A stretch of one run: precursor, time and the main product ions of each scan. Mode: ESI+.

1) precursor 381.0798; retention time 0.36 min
1. 126.054/0.03
2. 143.022/0.04
3. 159.029/0.21
4. 161.030/0.06
5. 173.030/0.04
6. 184.048/0.05
7. 187.057/0.05
8. 202.058/0.03
9. 203.053/1.00
10. 204.060/0.04
11. 217.071/0.11
12. 233.061/0.07
13. 244.079/0.16
14. 245.055/0.04
15. 347.097/0.04
16. 379.121/0.12

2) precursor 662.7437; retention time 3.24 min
1. 96.045/0.06
2. 97.029/0.06
3. 113.022/0.07
4. 126.053/0.27
5. 138.054/0.23
6. 144.066/0.29
7. 168.066/0.10
8. 183.031/0.07
9. 186.078/0.61
10. 204.087/0.68
11. 205.090/0.06
12. 214.069/0.10
13. 246.137/0.07
14. 273.108/0.30
15. 291.120/1.00
16. 292.122/0.11
17. 436.192/0.15
18. 437.197/0.06

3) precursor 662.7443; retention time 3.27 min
1. 126.055/0.20
2. 128.070/0.06
3. 138.055/0.25
4. 141.019/0.08
5. 144.065/0.26
6. 168.065/0.14
7. 186.077/0.41
8. 187.079/0.07
9. 196.062/0.08
10. 204.086/0.62
11. 205.093/0.06
12. 214.073/0.11
13. 226.072/0.07
14. 273.109/0.25
15. 291.119/1.00
16. 292.123/0.16
17. 418.186/0.07
18. 436.194/0.31

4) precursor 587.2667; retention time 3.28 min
1. 102.053/0.05
2. 155.082/0.04
3. 169.097/0.04
4. 173.093/0.32
5. 187.108/1.00
6. 188.111/0.08
7. 201.088/0.54
8. 202.089/0.06
9. 231.098/0.04
10. 241.081/0.04
11. 258.143/0.12
12. 259.092/0.05
13. 302.138/0.04
14. 312.121/0.05
15. 330.132/0.33
16. 331.132/0.05
17. 401.169/0.14
18. 402.172/0.04

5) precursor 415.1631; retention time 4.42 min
1. 110.069/0.05
2. 120.081/0.03
3. 156.076/0.05
4. 171.032/0.04
5. 189.043/0.05
6. 209.048/0.07
7. 227.059/0.34
8. 228.062/0.21
9. 229.067/0.03
10. 245.070/1.00
11. 246.073/0.09
12. 263.080/0.93
13. 264.084/0.11
14. 281.092/0.04
15. 413.251/0.11
16. 415.162/0.07

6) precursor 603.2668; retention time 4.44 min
1. 86.095/0.04
2. 129.102/0.04
3. 227.059/0.10
4. 245.070/0.32
5. 246.072/0.03
6. 263.079/0.67
7. 264.082/0.06
8. 281.090/0.05
9. 415.163/1.00
10. 416.165/0.21
11. 417.168/0.05
12. 433.174/0.05

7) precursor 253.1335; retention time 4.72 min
1. 91.052/0.11
2. 95.084/0.05
3. 119.087/0.05
4. 121.028/0.06
5. 129.070/0.07
6. 137.023/0.48
7. 143.087/0.09
8. 145.102/0.06
9. 149.026/0.09
10. 152.061/0.07
11. 153.068/0.16
12. 171.079/0.11
13. 171.117/0.06
14. 181.064/0.37
15. 199.074/1.00
16. 209.068/0.07
17. 227.071/0.36
18. 237.051/0.11

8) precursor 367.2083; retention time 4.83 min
1. 105.068/0.06
2. 107.085/0.08
3. 121.099/0.09
4. 131.086/0.05
5. 133.063/0.06
6. 133.101/0.07
7. 143.085/0.08
8. 145.098/0.06
9. 163.112/0.06
10. 165.088/0.05
11. 171.116/0.06
12. 183.115/0.06
13. 197.131/0.06
14. 303.197/0.07
15. 347.218/0.06
16. 365.192/0.05
17. 365.228/0.13
18. 367.207/1.00

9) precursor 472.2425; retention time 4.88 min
1. 124.075/0.04
2. 168.064/0.07
3. 180.101/1.00
4. 181.106/0.13
5. 303.170/0.12
6. 304.175/0.05
7. 347.159/0.22
8. 348.163/0.05

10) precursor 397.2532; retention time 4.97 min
1. 145.100/0.04
2. 147.114/0.04
3. 157.103/0.06
4. 175.114/0.04
5. 195.113/0.05
6. 207.031/0.05
7. 225.041/0.04
8. 280.192/0.05
9. 377.230/0.07
10. 379.238/0.08
11. 395.240/0.23
12. 397.257/1.00

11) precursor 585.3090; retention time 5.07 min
1. 157.060/1.00
2. 158.062/0.06
3. 180.100/0.06
4. 194.043/0.10
5. 227.138/0.23
6. 249.038/0.10
7. 303.110/0.08
8. 319.119/0.18
9. 369.073/0.09
10. 373.235/0.13
11. 387.083/0.07
12. 414.155/0.09
13. 439.148/0.25
14. 440.151/0.07
15. 457.160/0.29
16. 509.225/0.12
17. 527.238/0.24
18. 528.238/0.06

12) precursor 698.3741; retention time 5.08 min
1. 157.061/1.00
2. 158.063/0.08
3. 194.045/0.08
4. 227.139/0.40
5. 319.117/0.07
6. 342.150/0.09
7. 368.183/0.06
8. 369.072/0.10
9. 377.189/0.23
10. 377.689/0.09
11. 439.150/0.37
12. 440.151/0.08
13. 457.159/0.33
14. 458.163/0.07
15. 509.227/0.26
16. 510.228/0.06
17. 527.237/0.48
18. 528.240/0.12

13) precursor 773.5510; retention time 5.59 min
1. 161.132/0.07
2. 175.147/0.05
3. 193.121/0.08
4. 247.167/0.03
5. 255.209/0.15
6. 256.215/0.03
7. 311.236/0.07
8. 329.246/1.00
9. 330.250/0.25
10. 337.251/0.04
11. 347.255/0.10
12. 353.246/0.04
13. 355.262/0.30
14. 356.265/0.07
15. 373.273/0.18
16. 374.276/0.06

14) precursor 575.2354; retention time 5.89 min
1. 126.089/0.04
2. 165.017/0.08
3. 285.074/0.14
4. 312.083/0.04
5. 330.095/0.44
6. 331.097/0.09
7. 450.153/1.00
8. 451.154/0.27
9. 452.155/0.05
10. 573.305/0.03
11. 575.236/0.16

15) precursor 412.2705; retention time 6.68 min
1. 107.084/0.11
2. 109.099/0.07
3. 121.100/0.08
4. 133.099/0.11
5. 135.115/0.10
6. 147.117/0.12
7. 149.131/0.07
8. 159.116/0.07
9. 161.130/0.12
10. 163.148/0.08
11. 175.147/0.08
12. 215.176/0.13
13. 247.164/0.11
14. 261.184/0.08
15. 275.198/0.11
16. 357.277/1.00
17. 358.279/0.15
18. 397.304/0.15

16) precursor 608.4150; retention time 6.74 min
1. 135.116/0.04
2. 161.132/0.05
3. 175.145/0.04
4. 207.138/0.04
5. 214.046/0.08
6. 243.209/0.05
7. 247.169/0.04
8. 357.278/1.00
9. 358.279/0.24
10. 412.277/0.05
11. 413.262/0.05
12. 431.244/0.20
13. 432.249/0.04
14. 449.253/0.57
15. 450.261/0.11
16. 467.264/0.26
17. 468.264/0.07
18. 605.329/0.10

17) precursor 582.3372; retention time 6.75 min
1. 146.058/1.00
2. 147.063/0.08
3. 174.054/0.68
4. 175.056/0.09
5. 192.064/0.83
6. 193.067/0.10
7. 245.152/0.06
8. 247.168/0.03
9. 319.242/0.05
10. 337.254/0.04
11. 355.260/0.72
12. 356.263/0.22
13. 357.273/0.05
14. 579.348/0.06
15. 580.345/0.05

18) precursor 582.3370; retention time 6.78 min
1. 146.059/1.00
2. 147.063/0.13
3. 174.054/0.74
4. 175.056/0.04
5. 192.063/0.68
6. 193.066/0.12
7. 199.149/0.05
8. 245.156/0.09
9. 273.184/0.07
10. 355.259/0.66
11. 356.265/0.15
12. 357.270/0.06
13. 449.260/0.05
14. 467.269/0.06
15. 497.291/0.06
16. 533.310/0.04
17. 579.350/0.09
18. 580.346/0.05

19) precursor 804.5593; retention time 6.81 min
1. 357.276/0.23
2. 358.279/0.06
3. 415.278/1.00
4. 416.282/0.18
5. 433.290/0.15
6. 434.292/0.03
7. 608.416/0.07
8. 608.914/0.05

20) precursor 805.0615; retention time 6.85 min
1. 357.276/0.14
2. 358.279/0.04
3. 413.263/0.04
4. 415.278/1.00
5. 416.282/0.22
6. 433.289/0.18
7. 434.291/0.04
8. 608.415/0.03

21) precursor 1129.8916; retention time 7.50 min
1. 323.270/0.03
2. 341.281/0.13
3. 359.291/1.00
4. 360.295/0.27
5. 361.298/0.03

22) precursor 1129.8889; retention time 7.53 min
1. 149.131/0.04
2. 177.163/0.03
3. 209.152/0.03
4. 249.183/0.03
5. 323.270/0.04
6. 341.280/0.13
7. 342.286/0.03
8. 359.291/1.00
9. 360.293/0.26
10. 361.298/0.04

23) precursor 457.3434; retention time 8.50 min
1. 165.088/0.19
2. 205.119/0.05
3. 457.344/1.00

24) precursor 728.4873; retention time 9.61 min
1. 81.031/0.06
2. 117.089/0.13
3. 175.129/0.06
4. 389.235/0.07
5. 563.367/0.06
6. 679.457/0.06
7. 728.482/1.00

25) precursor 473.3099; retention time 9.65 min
1. 249.064/0.23
2. 251.044/0.04
3. 305.124/0.52
4. 306.128/0.10
5. 307.105/0.04
6. 307.130/0.04
7. 361.186/1.00
8. 362.191/0.31
9. 417.247/0.25
10. 418.250/0.07
11. 471.316/0.05
12. 473.311/0.04

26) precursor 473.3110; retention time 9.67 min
1. 162.907/0.05
2. 184.885/0.05
3. 249.064/0.25
4. 305.126/0.66
5. 306.126/0.07
6. 307.109/0.06
7. 361.187/1.00
8. 362.190/0.31
9. 417.248/0.25
10. 471.323/0.07

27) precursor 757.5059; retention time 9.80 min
1. 117.088/0.18
2. 157.096/0.04
3. 157.121/0.03
4. 175.131/0.06
5. 177.114/0.04
6. 233.169/0.04
7. 255.153/0.05
8. 284.813/0.04
9. 389.240/0.07
10. 447.285/0.07
11. 505.328/0.08
12. 563.373/0.04
13. 621.409/0.05
14. 737.487/0.04
15. 757.506/1.00

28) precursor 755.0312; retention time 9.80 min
1. 81.025/0.32
2. 99.077/0.36
3. 117.085/0.70
4. 175.130/0.51
5. 186.122/0.32
6. 284.811/0.36
7. 447.286/1.00
8. 505.327/0.68
9. 563.370/0.41
10. 621.406/0.76

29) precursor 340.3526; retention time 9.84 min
1. 88.074/0.14
2. 340.351/1.00

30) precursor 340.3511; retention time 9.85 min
1. 88.075/0.12
2. 340.352/1.00

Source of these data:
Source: Rattus norvegicus
Mass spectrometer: impact
Run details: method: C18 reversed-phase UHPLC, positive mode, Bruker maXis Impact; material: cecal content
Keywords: GNPS, Metabolomics
